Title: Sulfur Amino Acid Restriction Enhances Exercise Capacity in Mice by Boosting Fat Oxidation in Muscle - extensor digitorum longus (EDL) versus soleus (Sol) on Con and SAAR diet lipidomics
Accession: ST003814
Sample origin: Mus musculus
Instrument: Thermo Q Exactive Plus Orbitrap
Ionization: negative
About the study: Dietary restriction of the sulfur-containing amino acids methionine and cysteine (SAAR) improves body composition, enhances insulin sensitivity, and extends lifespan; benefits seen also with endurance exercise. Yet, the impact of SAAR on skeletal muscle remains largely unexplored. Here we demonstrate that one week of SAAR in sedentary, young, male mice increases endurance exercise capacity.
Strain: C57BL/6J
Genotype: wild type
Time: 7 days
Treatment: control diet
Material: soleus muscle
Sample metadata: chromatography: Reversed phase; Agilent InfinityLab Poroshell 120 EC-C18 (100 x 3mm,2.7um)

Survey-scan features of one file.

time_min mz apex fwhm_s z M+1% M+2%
14.08 748.328 8.9e5 10 1 28 -
14.08 615.441 5.5e5 25 - - -
14.08 601.428 3.7e5 19 1 52 -
14.08 776.583 3.1e5 12 1 44 -
14.08 824.625 2.9e5 25 - - -
14.08 593.588 2.8e5 15 - - -
14.08 918.569 2.8e5 10 1 55 -
14.08 439.379 1.9e5 19 - - -
14.11 476.276 9.1e5 10 1 26 -
14.11 952.583 6.2e5 10 1 68 52
14.11 888.619 4.3e5 8 1 67 -
14.11 405.036 2.5e5 8 - - -
14.11 556.302 2.4e5 8 - - -
14.11 536.294 2.3e5 7 - - -
14.11 659.596 1.8e5 8 - - -
14.11 940.608 1.6e5 6 - - -
14.11 609.584 1.4e5 8 - - -
14.11 663.969 1.4e5 28 - - -
14.11 560.279 1.3e5 8 - - -
14.13 496.282 8.1e5 10 1 32 -
14.13 778.596 3.0e5 18 - - -
14.13 588.477 2.4e5 10 - - -
14.13 540.271 2.2e5 8 - - -
14.13 896.539 1.9e5 6 - - -
14.13 820.510 1.5e5 7 - - -
14.13 734.506 1.5e5 8 - - -
14.13 858.594 1.3e5 19 - - -
14.15 456.087 5.2e5 11 1 26 -
14.15 561.525 4.3e5 10 1 35 -
14.15 840.621 3.9e5 18 - - -
14.15 612.522 3.8e5 8 - - -
14.15 456.270 3.4e5 10 - - -
14.15 552.500 2.2e5 10 - - -
14.15 615.495 1.6e5 8 - - -
14.18 874.579 1.1e6 10 1 50 -
14.18 869.597 1.0e6 18 1 33 -
14.18 768.529 6.9e5 11 1 38 -
14.18 791.863 4.0e5 8 - - -
14.18 567.512 3.8e5 8 1 32 -
14.18 793.271 2.7e5 8 - - -
14.18 863.543 1.9e5 7 - - -
14.18 467.410 1.7e5 21 - - -
14.20 718.538 6.2e5 8 1 30 -
14.20 778.560 5.7e5 8 1 58 -
14.20 407.389 1.9e5 30 - - -
14.20 702.508 1.6e5 8 - - -
14.22 582.510 3.1e5 10 - - -
14.22 553.283 2.9e5 11 - - -
14.22 802.602 2.4e5 7 - - -
14.22 493.263 1.9e5 8 - - -
14.25 577.448 4.6e5 11 1 38 -
14.25 746.641 4.1e5 21 - - -
14.25 790.250 3.9e5 11 1 25 -
14.25 395.353 3.4e5 8 - - -
14.25 851.522 3.0e5 10 1 66 -
14.25 888.447 2.6e5 6 - - -
14.25 696.631 1.6e5 26 - - -
14.25 789.825 1.4e5 10 - - -
14.25 573.257 1.3e5 6 - - -
14.27 804.293 9.6e5 10 1 35 -
14.27 930.581 3.4e5 8 1 61 -
14.27 824.537 2.9e5 10 1 69 41
14.27 616.446 2.3e5 18 - - -
14.27 730.616 2.0e5 26 - - -
14.27 687.544 1.7e5 11 - - -
14.27 888.575 1.4e5 12 - - -
14.27 841.622 1.4e5 19 - - -
14.27 847.799 1.3e5 7 - - -
14.27 960.596 1.3e5 7 - - -
14.29 672.498 8.4e5 11 1 40 16
14.29 661.614 8.3e5 15 1 41 -
14.29 915.598 6.3e5 17 - - -
14.29 846.525 2.4e5 10 - - -
14.29 949.600 2.3e5 8 - - -
14.29 339.530 2.2e5 8 - - -
14.29 776.623 1.9e5 14 - - -
14.29 291.160 1.9e5 12 - - -
14.29 834.566 1.7e5 7 - - -
14.29 421.330 1.5e5 7 - - -
14.29 822.525 1.3e5 11 - - -
14.32 533.421 1.1e6 10 1 35 -
14.32 593.442 8.3e5 10 - - -
14.32 758.513 5.3e5 14 - - -
14.32 969.608 3.0e5 8 1 51 -
14.32 559.437 2.4e5 12 - - -
14.32 948.597 2.2e5 10 - - -
14.32 637.469 2.0e5 10 1 61 -
14.32 247.170 1.9e5 6 - - -
14.34 589.557 2.5e5 21 1 46 -
14.34 607.604 2.3e5 12 1 38 -
14.36 838.575 6.0e5 8 1 51 -
14.36 815.626 2.6e5 12 1 75 63
14.36 789.206 2.5e5 10 - - -
14.36 734.515 1.8e5 10 - - -
14.36 635.561 1.6e5 11 - - -
14.36 579.536 1.4e5 10 - - -
14.38 587.385 4.9e5 8 1 41 -
14.38 775.616 2.7e5 19 - - -
14.38 563.468 2.6e5 10 - - -
14.38 680.630 1.4e5 11 - - -
14.38 627.549 1.4e5 14 - - -
14.41 744.556 1.1e6 14 1 57 -
14.41 804.577 1.1e6 11 1 60 -
14.41 802.595 9.9e5 12 1 48 -
14.41 791.627 5.5e5 12 1 46 38
14.41 365.342 5.1e5 14 1 26 -
14.41 904.607 3.3e5 17 1 62 -
14.41 719.652 2.9e5 15 - - -
14.41 639.483 2.0e5 8 1 54 -
14.41 707.656 1.6e5 18 - - -
14.41 793.693 1.5e5 8 1 53 -
14.43 821.564 7.2e5 10 1 66 18
14.43 635.600 4.7e5 10 1 43 -
14.43 298.943 2.4e5 10 - - -
14.43 794.330 1.6e5 8 - - -
14.43 578.559 1.5e5 12 - - -
14.43 763.681 1.3e5 15 - - -
14.45 826.593 1.1e6 15 1 50 -
14.45 550.390 5.9e5 10 1 41 -
14.45 680.317 3.1e5 10 - - -
14.45 786.280 2.2e5 7 - - -
14.45 932.597 1.9e5 18 - - -
14.45 749.670 1.9e5 10 - - -
14.45 793.548 1.5e5 8 - - -
14.45 775.545 1.4e5 8 - - -
14.48 786.612 6.1e5 10 1 73 -
14.48 273.135 4.9e5 8 - - -
14.48 381.229 4.3e5 8 - - -
14.48 881.606 3.8e5 12 - - -
14.48 594.445 3.5e5 8 - - -
14.48 856.608 2.8e5 12 - - -
14.48 858.525 2.8e5 10 - - -
14.48 841.644 2.6e5 8 - - -
14.48 441.250 2.2e5 6 - - -
14.48 723.591 1.4e5 17 - - -
14.48 254.986 1.3e5 10 - - -
14.50 223.028 2.3e5 12 - - -
14.50 728.354 1.9e5 6 - - -
14.50 302.987 1.8e5 12 - - -
14.50 790.631 1.6e5 7 - - -
14.52 809.511 4.3e5 10 1 59 -
14.52 691.664 3.4e5 11 1 52 -
14.52 479.447 2.8e5 14 - - -
14.52 950.610 2.3e5 8 - - -
14.52 747.851 1.7e5 8 - - -
14.52 677.985 1.6e5 18 - - -
14.52 761.533 1.5e5 7 - - -
14.55 728.523 1.2e6 10 1 44 -
14.55 803.630 9.4e5 10 1 43 -
14.55 220.147 6.9e5 12 1 10 -
14.55 629.459 6.8e5 18 1 38 -
14.55 423.027 5.7e5 12 - - -
14.55 449.254 5.0e5 12 1 33 -
14.55 615.440 4.7e5 8 1 39 -
14.55 503.264 4.1e5 8 1 33 -
14.55 227.202 3.6e5 14 - - -
14.55 282.252 3.5e5 24 - - -
14.55 241.217 3.0e5 12 - - -
14.55 886.509 3.0e5 6 - - -
14.55 395.244 2.9e5 12 - - -
14.55 598.274 2.4e5 10 - - -
14.55 975.494 2.2e5 10 - - -
14.55 965.760 2.1e5 8 - - -
14.55 744.591 1.8e5 6 - - -
14.55 439.379 1.8e5 10 - - -
14.55 537.325 1.7e5 8 - - -
14.55 638.287 1.7e5 8 - - -
14.55 659.547 1.7e5 10 - - -
14.55 257.239 1.6e5 10 - - -
14.55 411.412 1.6e5 8 - - -
14.55 436.283 1.4e5 8 - - -
14.57 914.531 1.0e6 8 1 43 -
14.57 704.299 9.6e5 11 1 31 -
14.57 918.624 7.4e5 10 1 54 -
14.57 942.566 7.2e5 7 1 53 -
14.57 605.587 5.4e5 7 1 38 -
14.57 473.283 4.8e5 14 1 34 -
14.57 309.174 4.1e5 8 - - -
14.57 411.384 3.9e5 10 1 17 -
14.57 780.333 3.6e5 10 1 39 -
14.57 269.248 3.3e5 8 - - -
14.57 367.358 3.3e5 12 - - -
14.57 279.164 3.1e5 7 - - -
14.57 603.440 2.7e5 7 - - -
14.57 481.426 2.6e5 19 - - -
14.57 321.210 1.9e5 7 - - -
14.57 817.308 1.9e5 12 - - -
14.57 353.200 1.9e5 8 - - -
14.57 553.403 1.8e5 6 - - -
14.57 285.271 1.8e5 17 - - -
14.57 755.472 1.7e5 11 - - -
14.57 693.553 1.5e5 24 - - -
14.57 495.478 1.5e5 4 - - -
14.57 213.149 1.5e5 29 - - -
14.57 676.983 1.5e5 12 - - -
14.57 249.150 1.5e5 12 - - -
14.57 697.172 1.3e5 15 - - -
14.59 806.594 7.1e5 8 1 45 -
14.59 862.596 4.1e5 15 1 53 -
14.59 578.268 2.5e5 10 - - -
14.59 658.294 2.4e5 12 - - -
14.59 927.616 2.3e5 7 - - -
14.59 257.139 1.3e5 22 - - -
14.59 547.474 1.3e5 7 - - -
14.62 599.501 7.2e5 6 - - -
14.62 236.105 3.1e5 24 - - -
14.62 537.507 2.3e5 12 - - -
14.62 294.179 1.7e5 10 - - -
14.62 259.119 1.6e5 6 - - -
14.64 895.581 3.8e5 14 1 49 -
14.66 776.580 7.8e5 10 1 57 -
14.68 550.390 6.5e5 10 1 38 -
14.68 536.504 5.7e5 12 - - -
14.68 721.671 4.0e5 12 - - -
14.68 582.511 1.6e5 11 - - -
14.68 562.328 1.4e5 7 - - -
14.71 292.025 2.6e5 17 - - -
14.71 291.989 1.7e5 15 - - -
14.71 453.395 1.6e5 12 - - -
14.71 650.498 1.5e5 11 - - -
14.75 561.326 3.2e5 11 - - -
14.75 486.055 2.6e5 8 - - -
14.75 843.824 2.3e5 15 - - -
14.75 794.567 2.3e5 7 - - -
14.75 488.052 2.3e5 8 - - -
14.75 747.875 2.2e5 12 1 52 -
14.75 686.514 1.8e5 10 - - -
14.78 381.228 4.0e5 10 1 24 -
14.78 449.436 3.4e5 15 1 35 -
14.78 854.593 2.0e5 10 1 73 -
14.78 649.614 2.0e5 15 1 61 -
14.78 441.250 1.7e5 8 - - -
14.78 862.561 1.6e5 7 - - -
14.78 904.285 1.4e5 8 - - -
14.78 817.555 1.4e5 7 - - -
14.80 778.596 8.2e5 12 1 44 18
14.80 621.474 6.4e5 8 1 35 -
14.80 369.301 6.0e5 8 1 26 -
14.80 926.608 4.5e5 10 1 50 -
14.80 950.609 4.2e5 7 1 70 -
14.80 728.355 4.0e5 10 - - -
14.80 273.135 2.2e5 11 - - -
14.80 831.593 1.9e5 11 - - -
14.80 822.560 1.9e5 8 - - -
14.80 735.687 1.8e5 17 - - -
14.80 671.575 1.6e5 8 - - -
14.80 804.293 1.5e5 8 - - -
14.80 867.659 1.5e5 8 - - -
14.80 635.599 1.4e5 8 - - -
14.80 725.640 1.3e5 12 - - -
14.82 858.565 7.1e5 8 - - -
14.82 720.356 6.7e5 10 1 26 -
14.82 840.553 4.5e5 8 - - -
14.82 689.646 2.5e5 19 1 51 -
14.82 864.575 2.5e5 8 1 70 -
14.82 691.661 2.5e5 8 1 48 -
14.82 830.531 2.3e5 6 - - -
14.82 341.109 1.9e5 6 - - -
14.82 435.202 1.8e5 12 - - -
14.82 563.431 1.7e5 8 - - -
14.82 847.579 1.7e5 6 - - -
14.82 509.494 1.4e5 11 - - -
14.82 872.579 1.4e5 12 - - -
14.82 521.493 1.3e5 8 - - -
14.82 213.149 1.2e5 11 - - -
14.85 813.596 8.8e5 42 1 43 -
14.85 802.595 4.5e5 8 1 52 -
14.85 770.569 3.6e5 24 1 53 -
14.85 551.341 3.5e5 12 1 37 -
14.85 707.656 3.4e5 10 1 45 -
14.85 647.489 2.8e5 11 1 46 -
14.85 751.692 1.7e5 49 1 47 -
14.85 799.689 1.7e5 10 - - -
14.85 297.243 1.6e5 14 - - -
14.85 742.667 1.6e5 11 - - -
14.85 438.440 1.5e5 12 - - -
14.85 705.675 1.5e5 26 1 30 -
14.85 661.614 1.4e5 15 - - -
14.85 493.463 1.3e5 8 - - -
14.87 804.611 9.9e5 15 1 51 -
14.87 975.715 2.7e5 17 1 53 -
14.87 597.474 2.4e5 12 - - -
14.87 700.604 1.7e5 10 - - -
14.87 747.686 1.6e5 19 - - -
14.87 643.550 1.2e5 10 - - -
14.89 503.265 3.5e5 11 1 42 -
14.89 890.639 2.3e5 8 1 49 -
14.89 531.441 2.0e5 8 - - -
14.89 562.520 1.9e5 7 - - -
14.89 627.304 1.5e5 8 - - -
14.89 807.706 1.3e5 32 - - -
14.92 625.517 6.2e5 11 1 46 -
14.92 845.460 3.6e5 8 1 39 43
14.92 449.254 2.9e5 12 - - -
14.92 968.418 2.8e5 15 1 46 58
14.92 598.497 2.7e5 10 - - -
14.92 965.420 2.2e5 11 - - -
14.92 930.537 1.8e5 11 1 77 -
14.92 962.417 1.5e5 10 - - -
14.92 620.607 1.4e5 17 - - -
14.92 480.309 1.3e5 6 - - -
14.94 890.464 1.1e6 12 1 64 26
14.94 327.233 5.3e5 17 1 24 -
14.94 525.415 3.0e5 11 1 42 -
14.94 847.604 2.6e5 8 - - -
14.94 967.419 2.5e5 10 - - -
14.94 890.593 2.4e5 10 1 73 -
14.94 966.420 2.1e5 14 - - -
14.94 700.355 1.8e5 8 - - -
14.96 561.452 6.0e5 11 - - -
14.96 598.542 5.4e5 12 1 48 -
14.96 422.230 4.8e5 19 - - -
14.96 798.544 1.9e5 8 - - -
14.96 635.634 1.7e5 17 - - -
14.96 673.336 1.5e5 7 - - -
14.96 995.787 1.5e5 12 - - -
14.96 867.465 1.3e5 7 - - -
14.96 741.902 1.3e5 12 - - -
14.98 674.512 7.6e5 18 1 36 -
14.98 515.389 2.5e5 12 - - -
14.98 463.452 2.5e5 14 - - -
14.98 732.331 2.0e5 6 - - -
14.98 601.515 1.8e5 8 1 31 -
14.98 729.357 1.5e5 8 - - -
15.01 774.636 3.0e5 25 - - -
15.01 713.291 2.8e5 8 - - -
15.01 223.028 2.2e5 10 - - -
15.01 645.541 2.0e5 7 - - -
15.01 964.505 1.6e5 11 - - -
15.03 775.616 3.6e5 33 1 73 -
15.03 695.632 3.5e5 53 1 49 -
15.03 767.221 3.4e5 11 1 50 -
15.03 699.602 3.4e5 12 - - -
15.03 829.536 2.8e5 11 1 55 -
15.03 760.296 2.0e5 11 - - -
15.03 686.271 1.8e5 8 - - -
15.03 866.467 1.8e5 10 - - -
15.03 303.233 1.7e5 15 - - -
15.03 505.405 1.6e5 36 - - -
15.03 737.667 1.5e5 12 - - -
15.03 529.426 1.5e5 7 - - -
15.03 455.247 1.3e5 6 - - -
15.03 743.186 1.2e5 10 - - -
15.05 710.315 1.0e6 11 1 30 -
15.05 695.505 7.2e5 8 1 50 -
15.05 762.634 6.9e5 21 - - -
15.05 736.532 6.0e5 10 1 38 -
15.05 806.591 5.1e5 7 1 44 30
15.05 787.657 4.3e5 44 - - -
15.05 603.573 3.4e5 10 1 52 -
15.05 642.569 3.4e5 8 - - -
15.05 581.526 2.3e5 8 - - -
15.05 798.603 2.3e5 17 - - -
15.05 915.597 1.8e5 14 - - -
15.05 765.880 1.8e5 6 - - -
15.05 834.614 1.7e5 7 - - -
15.05 712.530 1.7e5 7 - - -
15.05 460.330 1.6e5 36 - - -
15.05 855.631 1.6e5 18 - - -
15.05 773.670 1.3e5 40 - - -
15.08 671.490 9.0e5 10 1 54 -
15.08 830.632 7.1e5 18 1 49 18
15.08 848.541 6.0e5 11 1 55 -
15.08 535.522 4.5e5 8 1 33 -
15.08 613.516 3.7e5 8 1 52 -
15.08 835.299 3.3e5 12 1 39 -
15.08 824.541 2.1e5 10 - - -
15.08 969.610 2.0e5 17 - - -
15.08 818.306 1.8e5 18 - - -
15.08 697.589 1.7e5 18 - - -
15.08 709.431 1.6e5 7 - - -
15.08 796.590 1.4e5 8 - - -
15.08 778.701 1.3e5 14 - - -
15.10 808.278 4.4e5 12 1 37 41
15.10 730.538 3.4e5 11 - - -
15.10 586.497 2.1e5 7 - - -
15.10 952.627 2.0e5 10 1 52 -
15.10 770.615 1.8e5 10 1 61 -
15.10 721.504 1.6e5 8 - - -
15.10 752.580 1.4e5 19 - - -
15.12 703.661 7.1e5 14 1 53 -
15.12 902.610 2.5e5 11 1 50 -
15.12 786.545 2.0e5 12 - - -
15.12 988.626 1.9e5 10 1 56 -
15.15 673.505 7.4e5 17 - - -
15.15 976.625 6.5e5 8 1 49 -
15.15 870.580 4.8e5 8 - - -
15.15 782.531 4.3e5 8 1 45 -
15.15 796.562 3.0e5 10 - - -
15.15 777.697 2.1e5 25 - - -
15.15 872.580 1.5e5 11 1 64 -
15.15 285.207 1.4e5 26 - - -
15.15 893.774 1.3e5 8 - - -
15.15 882.579 1.3e5 6 - - -
15.17 882.622 1.0e6 10 1 50 18
15.17 626.338 5.6e5 8 1 39 -
15.17 493.250 5.6e5 11 1 43 -
15.17 562.915 4.1e5 11 1 44 -
15.17 852.611 3.7e5 19 - - -
15.17 897.596 2.0e5 11 1 69 -
